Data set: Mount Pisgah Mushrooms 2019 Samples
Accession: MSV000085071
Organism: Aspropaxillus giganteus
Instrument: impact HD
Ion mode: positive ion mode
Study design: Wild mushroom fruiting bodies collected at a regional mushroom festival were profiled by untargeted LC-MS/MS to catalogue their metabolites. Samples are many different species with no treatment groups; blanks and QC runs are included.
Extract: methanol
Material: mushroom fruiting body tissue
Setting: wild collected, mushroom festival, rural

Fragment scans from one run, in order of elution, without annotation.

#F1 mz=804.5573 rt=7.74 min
[621.4859, 1000]|[804.5544, 963]
[146.9573, 939]|[745.4832, 601]
[622.4873, 373]|[599.5012, 321]
[746.4831, 231]|[86.0636, 199]
[132.0754, 172]|[465.2341, 118]
[575.5016, 114]|[600.5090, 112]
[747.4898, 97]|[801.5809, 77]
[207.9785, 73]|[717.4547, 69]
[164.9698, 67]|[639.5531, 63]
[623.4946, 60]|[184.0496, 54]
[248.0732, 52]|[576.4969, 51]
[640.5596, 47]|[439.2197, 45]
[802.5786, 44]|[763.4399, 44]
[765.4402, 43]|[195.0787, 41]

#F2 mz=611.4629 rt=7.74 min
[319.2136, 1000]|[331.2138, 455]
[611.4634, 381]|[282.2669, 168]
[320.2162, 150]|[327.3267, 150]
[310.3000, 133]|[609.3315, 99]
[333.2283, 93]|[332.2154, 91]
[315.2174, 84]|[565.5645, 72]
[299.2951, 62]|[309.3128, 61]
[321.2195, 44]|[281.2819, 43]

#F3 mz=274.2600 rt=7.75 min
[274.2599, 1000]|[256.2487, 209]
[254.2330, 120]|[106.0567, 114]
[88.0454, 99]|[105.0417, 92]
[230.1190, 62]|[191.0626, 60]
[102.0608, 54]|[212.2170, 51]
[91.0240, 45]|[217.0861, 43]
[193.0831, 41]|[184.0682, 38]

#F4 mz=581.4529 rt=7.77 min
[301.1999, 1000]|[303.2160, 343]
[302.2037, 263]|[578.5068, 216]
[282.2686, 188]|[299.2945, 110]
[304.2210, 102]|[281.2828, 91]
[579.3047, 73]|[579.5240, 69]
[579.3869, 57]|[181.0611, 55]
[283.2664, 55]|[95.0528, 53]
[537.5344, 50]|[521.5289, 44]

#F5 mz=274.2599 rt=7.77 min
[274.2593, 1000]|[256.2479, 185]
[88.0446, 141]|[106.0566, 125]
[272.1297, 74]|[233.1140, 69]
[191.0639, 62]|[230.1259, 60]
[218.0860, 59]|[254.2341, 57]
[70.0347, 52]|[148.0615, 51]
[170.0397, 46]

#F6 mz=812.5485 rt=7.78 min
[599.5021, 1000]|[600.5071, 509]
[809.5934, 253]|[810.5984, 181]
[116.0417, 123]|[207.9809, 121]
[184.0522, 97]|[601.5090, 68]
[337.2640, 66]|[263.2227, 59]
[264.2226, 55]|[765.4468, 53]
[123.0894, 49]|[207.0339, 48]
[711.5228, 41]|[325.1987, 41]
[812.5470, 41]

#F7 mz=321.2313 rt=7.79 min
[123.0532, 1000]|[179.1214, 972]
[265.1653, 720]|[321.2296, 516]
[135.0551, 185]|[109.0371, 119]
[266.1679, 115]|[137.0699, 91]
[303.2187, 78]|[124.0564, 71]
[180.1257, 67]|[119.0580, 63]
[109.0726, 56]|[121.0745, 56]
[107.0577, 55]|[95.0551, 53]
[149.0708, 42]|[139.0862, 41]

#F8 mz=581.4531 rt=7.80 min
[301.2013, 1000]|[303.2164, 379]
[302.2057, 289]|[282.2679, 140]
[304.2205, 71]|[193.0645, 62]
[104.0768, 51]|[578.5282, 45]
[299.2913, 42]

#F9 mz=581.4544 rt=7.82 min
[301.2006, 1000]|[303.2155, 391]
[282.2655, 347]|[302.2055, 218]
[299.2922, 208]|[281.2828, 113]
[304.2209, 109]|[264.2523, 90]
[564.5320, 81]|[209.0615, 71]
[579.3534, 64]|[284.2760, 63]
[537.5296, 58]|[581.4522, 56]
[283.2753, 55]|[428.8424, 55]
[105.0425, 51]|[111.0530, 51]
[124.0217, 51]|[132.9596, 49]
[109.0738, 48]|[101.0392, 46]

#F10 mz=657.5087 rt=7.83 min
[657.5071, 1000]|[341.1987, 136]
[373.2244, 73]|[321.2294, 51]
[303.2201, 46]|[319.2140, 40]
[342.2022, 32]|[323.1867, 29]
[374.2309, 28]|[655.5043, 26]
[179.1223, 25]|[337.2593, 24]
[377.2622, 15]|[320.2166, 14]
[343.2107, 14]|[655.5622, 11]
[351.2398, 11]|[305.2311, 10]
[378.2686, 10]|[177.0674, 10]
[339.2716, 10]|[335.2479, 10]
[265.1304, 10]|[179.0852, 9]
[281.1238, 9]|[335.2199, 9]
[551.3339, 8]|[338.2601, 8]
[123.0108, 8]|[329.1376, 8]
[460.2922, 7]|[654.2883, 7]
[655.4368, 7]

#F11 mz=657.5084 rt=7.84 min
[657.5073, 1000]|[341.1986, 136]
[373.2232, 127]|[303.2177, 69]
[321.2278, 62]|[655.4897, 39]
[319.2160, 38]|[325.1984, 34]
[337.2651, 33]|[323.1822, 28]
[374.2270, 28]|[342.2061, 28]
[377.2563, 27]|[179.1230, 19]
[655.5698, 16]|[655.3336, 15]
[253.0872, 14]|[654.5152, 13]
[247.1537, 13]|[95.0545, 12]
[322.2305, 12]|[351.2372, 12]
[181.0660, 12]|[278.1720, 11]
[339.1844, 11]|[105.0399, 11]
[305.2343, 11]|[303.1577, 10]
[339.2764, 10]|[87.0109, 10]
[251.0744, 10]|[335.2413, 10]
[319.7286, 10]|[360.2438, 10]

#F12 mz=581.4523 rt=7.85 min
[301.2008, 1000]|[282.2617, 312]
[302.2039, 238]|[303.2117, 226]
[564.5356, 136]|[281.2783, 135]
[579.3954, 129]|[299.2890, 112]
[581.4522, 76]|[522.5311, 74]
[578.6545, 63]|[267.1045, 63]
[300.2795, 62]|[578.3966, 59]
[539.5442, 57]|[269.1212, 56]
[307.1386, 55]|[365.0937, 55]
[304.2060, 54]|[331.2109, 53]
[184.8682, 52]|[260.9366, 52]
[579.4523, 51]
